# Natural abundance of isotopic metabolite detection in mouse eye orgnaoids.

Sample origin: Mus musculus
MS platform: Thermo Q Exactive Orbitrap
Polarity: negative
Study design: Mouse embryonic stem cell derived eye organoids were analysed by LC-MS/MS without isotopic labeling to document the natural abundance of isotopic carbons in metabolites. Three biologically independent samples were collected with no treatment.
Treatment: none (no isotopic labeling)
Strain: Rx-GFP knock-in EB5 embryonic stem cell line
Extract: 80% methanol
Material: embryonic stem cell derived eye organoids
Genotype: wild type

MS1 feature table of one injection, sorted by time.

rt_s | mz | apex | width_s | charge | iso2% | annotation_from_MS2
653 | 403.0003 | 5.0e6 | 29 | 1 | 7 |
653 | 214.0485 | 2.4e6 | 26 | - | - |
653 | 141.0109 | 1.5e6 | 8 | - | - |
653 | 582.9813 | 9.2e5 | 24 | 1 | - |
659 | 141.0627 | 8.5e5 | 8 | - | - |
662 | 88.0409 | 7.0e6 | 16 | - | - |
662 | 485.0030 | 3.7e6 | 26 | - | - |
662 | 567.0075 | 2.8e6 | 24 | 1 | 9 |
662 | 649.0118 | 1.8e6 | 24 | 1 | 9 |
662 | 236.0651 | 1.4e6 | 75 | 1 | - |
662 | 335.0337 | 9.9e5 | 32 | - | - |
664 | 154.0622 | 5.1e6 | 75 | - | - | histidine, C6H9N3O2 [M-H]-
664 | 731.0161 | 1.3e6 | 23 | 1 | 11 |
664 | 141.0614 | 9.0e5 | 10 | - | - |
667 | 89.0249 | 1.3e8 | 15 | - | - |
667 | 171.0275 | 1.3e7 | 173 | 1 | - |
667 | 60.0170 | 2.2e6 | 23 | - | - |
667 | 116.9724 | 1.4e6 | 188 | - | - |
667 | 174.0375 | 1.3e6 | 186 | - | - |
667 | 253.0304 | 1.3e6 | 170 | - | - |
670 | 96.9609 | 1.2e7 | 5 | - | - |
670 | 140.9719 | 8.6e5 | 42 | - | - |
672 | 179.0561 | 2.7e6 | 27 | 1 | - |
672 | 60.0171 | 1.7e6 | 13 | - | - |
675 | 88.0409 | 7.1e6 | 18 | - | - |
675 | 239.0771 | 2.4e6 | 29 | 1 | - |
677 | 96.9610 | 4.2e7 | 13 | - | - |
677 | 200.9451 | 1.5e7 | 16 | 1 | 3 |
677 | 178.9632 | 6.3e6 | 16 | 1 | 4 |
677 | 90.0283 | 4.0e6 | 23 | - | - |
677 | 446.9544 | 2.4e6 | 19 | 1 | 3 |
677 | 298.9221 | 1.8e6 | 16 | 1 | - |
677 | 98.9568 | 1.7e6 | 15 | - | - |
677 | 238.8912 | 1.5e6 | 11 | - | - |
677 | 342.8765 | 1.3e6 | 11 | - | - |
677 | 89.0222 | 9.6e5 | 13 | - | - |
677 | 462.9281 | 9.4e5 | 19 | 1 | 11 |
677 | 216.9095 | 8.5e5 | 11 | - | - |
678 | 282.9481 | 8.6e6 | 16 | 1 | 4 |
678 | 364.9515 | 4.0e6 | 18 | 1 | 5 |
